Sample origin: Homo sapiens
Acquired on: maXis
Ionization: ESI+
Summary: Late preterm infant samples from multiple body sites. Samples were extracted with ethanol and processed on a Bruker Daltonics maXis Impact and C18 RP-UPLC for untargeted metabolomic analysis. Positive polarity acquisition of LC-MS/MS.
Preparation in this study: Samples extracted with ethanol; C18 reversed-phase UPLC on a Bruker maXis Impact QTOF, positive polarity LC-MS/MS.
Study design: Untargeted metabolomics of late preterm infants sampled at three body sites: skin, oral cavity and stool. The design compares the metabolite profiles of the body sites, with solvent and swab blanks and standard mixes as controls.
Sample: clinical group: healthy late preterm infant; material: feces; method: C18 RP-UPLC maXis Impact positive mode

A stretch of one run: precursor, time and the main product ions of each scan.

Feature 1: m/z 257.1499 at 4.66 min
m/z	norm. int.
233.0308	2.4
216.0248	2.9
215.0202	31.0
197.0089	20.6
178.9989	13.4
173.0455	2.1
164.0759	7.0
163.0731	50.6
162.1088	6.9
160.9883	6.3
144.0996	4.2
131.0000	1.7
123.0430	2.3
119.0853	2.4
106.0361	9.0
105.0683	3.9
105.0327	100.0
103.0381	1.8
95.0492	3.3
91.0534	1.6
85.0281	6.8
77.0397	1.7

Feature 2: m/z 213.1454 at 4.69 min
m/z	norm. int.
150.0622	4.6
149.0576	37.1
135.1149	7.5
133.0977	6.1
131.0828	4.4
111.0774	2.6
107.0845	7.9
106.0361	8.9
105.0695	3.1
105.0328	100.0
97.0641	4.0
95.0846	11.7
95.0502	12.0
93.0692	10.3
91.0532	15.4
81.0695	12.6
79.0539	9.6
77.0381	7.5

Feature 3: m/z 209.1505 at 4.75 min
m/z	norm. int.
149.0573	52.0
133.1013	3.2
105.0327	100.0
95.0474	10.0
91.0531	3.0
77.0393	7.6

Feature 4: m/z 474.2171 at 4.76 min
m/z	norm. int.
309.1406	7.6
308.1571	4.1
292.1336	13.0
291.1295	61.7
282.1484	16.7
281.1457	100.0
263.0772	6.8
261.1063	19.7
253.1512	12.8
235.1389	7.7
233.0749	6.3
225.0831	10.6
195.1169	12.2
194.1141	86.3
179.0790	7.8
168.0994	4.4
168.0630	16.4
140.0696	4.5
138.0530	5.1
126.0536	6.8
125.0454	10.0
124.0375	4.5

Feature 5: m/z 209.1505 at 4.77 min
m/z	norm. int.
193.0740	5.7
169.0738	9.0
150.0618	3.3
149.0581	51.0
106.0382	6.6
105.0729	3.2
105.0324	100.0
99.0427	3.8
95.0477	13.8
77.0400	6.4

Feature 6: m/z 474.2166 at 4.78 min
m/z	norm. int.
456.2073	6.5
309.1411	10.5
292.1343	13.4
291.1307	67.8
282.1472	20.4
281.1449	100.0
281.0870	5.5
263.0762	6.8
262.1078	7.3
261.1064	36.7
253.1536	9.5
235.1383	9.8
233.0749	11.4
225.1562	5.5
225.0836	13.0
195.1176	11.5
194.1147	99.6
179.0805	5.5
168.0636	17.0
126.0530	5.9
125.0446	15.7
124.0361	6.9

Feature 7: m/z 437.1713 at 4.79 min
m/z	norm. int.
437.1673	10.9
435.2628	27.9
435.2300	29.6
435.1573	100.0
434.2511	6.1
417.2540	5.3
377.1529	17.3
247.1410	4.8
246.1357	10.2
245.1354	14.8
236.1327	4.8
235.1298	18.1
228.1277	13.2
227.1242	11.9
190.1126	5.3
189.1090	7.7
175.1090	12.1
171.0983	6.1
135.0784	4.2
126.0980	5.8
125.0934	13.7
97.1004	5.8

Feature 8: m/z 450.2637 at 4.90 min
m/z	norm. int.
448.2366	2.7
447.2680	6.1
447.2273	7.8
416.2322	5.3
415.2290	25.5
398.2189	4.1
397.2184	14.0
246.1408	5.4
245.1346	51.9
228.1279	10.5
227.1247	100.0
190.1166	4.3
189.1097	38.6
171.0982	21.0
153.0889	8.7
135.0788	6.2
126.0971	3.0
125.0947	42.3
109.1000	3.2
107.0837	7.3
97.1006	16.3
83.0871	3.6

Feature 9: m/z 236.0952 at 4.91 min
m/z	norm. int.
227.0551	14.1
209.0436	5.1
207.0527	9.3
201.0431	4.7
199.0596	5.0
189.0403	10.1
181.0466	4.0
171.0287	7.4
163.0721	23.0
153.0170	4.7
105.0328	100.0

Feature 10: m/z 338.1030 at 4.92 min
m/z	norm. int.
338.1033	100.0
336.2204	46.2
263.0760	33.8
215.0205	99.1
178.9942	36.0
173.1261	33.8
173.0942	43.6
167.1039	49.4
151.0679	40.4
149.0926	60.9
149.0543	41.3
133.1017	34.7
125.0940	82.2
121.0998	33.8
119.0872	45.8
110.0638	34.2
109.0631	38.2
107.0842	39.1
105.0317	80.9
95.0851	46.7

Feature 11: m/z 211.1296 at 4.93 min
m/z	norm. int.
150.0618	2.8
149.0578	54.3
133.0993	3.3
107.0478	3.9
106.0337	8.3
105.0695	3.1
105.0325	100.0
95.0478	12.2
93.0688	3.2
91.0526	5.8
81.0704	4.4
81.0345	2.1
79.0536	3.3
77.0377	2.1

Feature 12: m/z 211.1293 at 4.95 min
m/z	norm. int.
150.0607	5.1
149.0576	65.0
106.0367	7.8
105.0686	4.3
105.0328	100.0
95.0499	10.9
91.0534	2.5
81.0717	3.3
79.0555	2.4
77.0382	6.3

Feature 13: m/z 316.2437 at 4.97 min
m/z	norm. int.
316.2430	2.1
155.1400	1.0
151.0641	1.7
150.0611	11.8
149.0575	100.0
125.0972	1.0
106.0363	3.3
105.0323	39.7
95.0499	1.5
85.0281	10.7

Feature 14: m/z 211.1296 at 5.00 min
m/z	norm. int.
151.1085	1.8
150.0600	2.4
149.0578	46.2
149.0360	2.0
131.0847	2.8
106.0356	5.5
105.0692	3.4
105.0325	100.0
95.0489	14.2
91.0561	3.5
82.9898	1.8
81.0707	6.3
81.0341	3.9
77.0383	7.0

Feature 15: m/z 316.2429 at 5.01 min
m/z	norm. int.
151.0635	1.2
150.0610	10.2
149.0576	100.0
106.0361	3.5
105.0324	39.4
95.0511	1.2
85.0285	2.8
77.0400	1.1

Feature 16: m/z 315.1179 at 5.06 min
m/z	norm. int.
150.0606	10.3
149.0572	100.0
125.0953	1.0
109.0995	1.4
107.0845	1.3
106.0364	1.8
105.0326	37.8
95.0489	2.2

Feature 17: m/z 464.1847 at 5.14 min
m/z	norm. int.
461.2417	6.2
429.2403	4.8
393.0807	5.4
381.0887	2.9
277.0657	3.1
249.1011	3.2
245.1329	3.1
241.1393	6.0
233.0752	4.8
227.1267	6.8
193.0831	8.7
193.0461	4.2
150.0623	9.0
150.0231	3.5
149.0952	3.3
149.0578	100.0
149.0213	30.9
139.1102	3.8
133.0988	3.0
125.0927	3.7
105.0329	13.4
89.0598	4.4

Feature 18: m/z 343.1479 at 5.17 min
m/z	norm. int.
291.1937	3.2
241.2311	15.5
240.2284	82.8
229.0729	4.3
215.0172	3.9
201.0883	3.4
183.1745	7.6
175.1121	3.3
164.0756	10.1
163.0731	100.0
161.0943	4.6
155.1046	4.9
151.0722	3.1
149.0579	7.0
145.0998	5.0
133.0980	3.6
106.0347	7.2
105.0322	99.0
97.1013	3.7
95.0851	6.6
95.0474	3.7
93.0670	3.2

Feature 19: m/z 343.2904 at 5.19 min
m/z	norm. int.
273.1790	1.3
263.0726	1.3
242.2331	1.1
241.2307	14.0
240.2281	100.0
191.1011	1.2
183.1708	7.0
179.0689	1.3
164.0768	2.6
163.0731	30.6
149.0586	1.2
135.0400	1.2
133.0987	1.3
123.0802	1.4
109.0991	3.1
107.0855	2.4
106.0362	2.0
105.0326	28.0
95.0844	2.2
93.0705	1.3
85.1021	2.0
81.0695	1.7

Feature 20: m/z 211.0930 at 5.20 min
m/z	norm. int.
209.1524	2.6
150.0619	4.0
149.0576	39.7
109.0985	2.4
106.0359	4.9
105.0325	100.0
95.0485	14.3
77.0396	4.7

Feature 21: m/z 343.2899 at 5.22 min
m/z	norm. int.
263.1960	4.3
241.2316	17.6
240.2288	100.0
209.0546	3.3
183.1735	9.2
165.1213	3.0
164.0750	5.5
163.0726	70.4
151.1070	2.7
149.0573	5.2
135.0793	3.0
125.0940	2.9
123.0783	2.9
109.1004	5.6
107.0838	4.4
106.0364	4.5
105.0697	3.1
105.0325	74.3
95.0856	7.1
95.0482	3.4
93.0703	4.3
81.0713	4.1

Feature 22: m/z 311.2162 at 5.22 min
m/z	norm. int.
309.2503	4.7
275.1993	8.5
161.0928	4.6
159.1127	4.7
159.0803	5.2
149.0939	10.7
149.0580	100.0
137.0557	6.7
135.0798	5.3
133.0985	6.6
123.0793	6.6
119.0843	10.1
109.0642	6.5
107.0848	9.6
105.0692	8.6
105.0332	50.3
97.0634	4.4
95.0859	4.4
95.0486	4.4
93.0671	6.0
91.0519	5.6
81.0721	5.4

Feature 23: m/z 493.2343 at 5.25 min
m/z	norm. int.
493.2328	100.0
491.2906	36.3
491.2562	21.9
490.2867	9.6
305.1342	19.9
267.1171	11.9
249.1064	44.5
245.1345	8.3
233.0792	6.4
193.1187	7.8
191.1013	6.8
183.0990	7.0
165.0875	7.4
163.1081	6.2
149.0953	7.8
149.0577	7.4
135.0789	7.9
133.0988	8.2
125.0937	8.9
123.0791	7.3
121.0992	8.9
109.0637	7.3

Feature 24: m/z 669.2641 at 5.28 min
m/z	norm. int.
669.2648	100.0
667.3251	9.3
622.0200	6.8
611.2492	5.7
610.2462	18.5
609.2435	54.4
550.2273	10.6
549.2207	22.8
490.2086	5.3
489.2036	11.2
429.1816	8.7
354.0957	6.3
353.2222	7.5
353.1875	16.0
353.0926	24.5
347.1818	4.9
338.1031	6.1
337.1888	8.9
337.1006	28.9
287.1591	5.3
227.1366	15.1
169.0995	8.7

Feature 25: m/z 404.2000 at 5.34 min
m/z	norm. int.
203.0190	2.7
175.0396	1.9
163.0741	2.0
153.0295	3.3
147.0628	10.6
144.0255	2.2
143.0003	2.7
129.0532	12.2
122.0655	5.9
121.0631	77.2
119.0488	4.8
111.0419	8.1
106.0716	6.6
105.0685	100.0
103.0524	2.0
103.0381	2.2
99.0430	3.1
93.0688	17.3
91.0519	3.1
85.0286	2.6
83.0487	3.6
81.0350	1.8

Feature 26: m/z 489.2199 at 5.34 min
m/z	norm. int.
487.2696	7.4
487.2228	5.1
283.1549	3.0
277.1757	4.0
249.1082	18.8
245.1364	5.1
227.1235	10.5
163.1068	3.1
163.0729	3.3
157.1011	3.4
145.0605	2.8
143.0840	3.5
135.1132	3.3
129.0521	4.7
125.0948	2.9
121.1008	3.1
121.0610	6.6
119.0476	15.3
111.0427	7.0
106.0724	8.4
105.0682	100.0
103.0536	3.9

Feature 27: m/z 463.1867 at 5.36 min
m/z	norm. int.
463.1864	100.0
461.2644	8.1
443.2736	1.9
348.1120	6.6
347.1049	20.1
259.1444	2.0
253.1374	1.9
247.0792	1.9
245.1388	2.2
239.1748	1.9
233.0773	3.6
227.1275	1.7
203.1257	1.8
189.0872	1.9
153.0865	2.1
151.1104	2.3
145.0970	2.0
133.0996	2.4
127.0762	1.9
126.0195	2.4
123.0408	1.9
107.0850	2.4

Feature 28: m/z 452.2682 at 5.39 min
m/z	norm. int.
452.2617	17.2
450.2469	3.6
449.2751	9.0
449.2430	11.2
449.2094	6.9
389.2191	4.4
308.1964	7.9
307.1948	33.6
279.2017	10.4
263.1625	3.6
239.1333	13.0
196.1255	5.0
195.1161	9.0
194.1137	100.0
163.0695	4.4
155.1016	3.6
155.0825	3.6
137.0918	4.3
133.0933	3.8
125.0949	5.3
111.0810	3.7
109.0978	5.1

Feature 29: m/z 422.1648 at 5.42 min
m/z	norm. int.
422.1663	10.0
420.2691	1.4
420.2353	2.9
419.2679	3.5
419.2338	7.4
404.1517	2.4
376.1573	2.2
310.0806	5.8
309.0815	30.3
291.0717	8.5
282.0897	6.1
281.0875	37.4
265.0818	2.2
264.0804	18.8
263.0763	100.0
247.0836	3.3
235.0834	2.4
207.0862	1.8
206.0803	4.6
205.0739	1.6
180.9884	2.0
162.9774	1.7

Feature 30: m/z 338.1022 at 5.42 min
m/z	norm. int.
338.1013	94.5
336.2180	100.0
335.2154	31.1
296.2574	27.0
293.2009	28.4
259.0804	18.5
231.0454	27.5
215.0216	23.3
151.1092	20.1
147.0756	18.1
107.0836	19.2
105.0340	45.3
85.0280	18.1
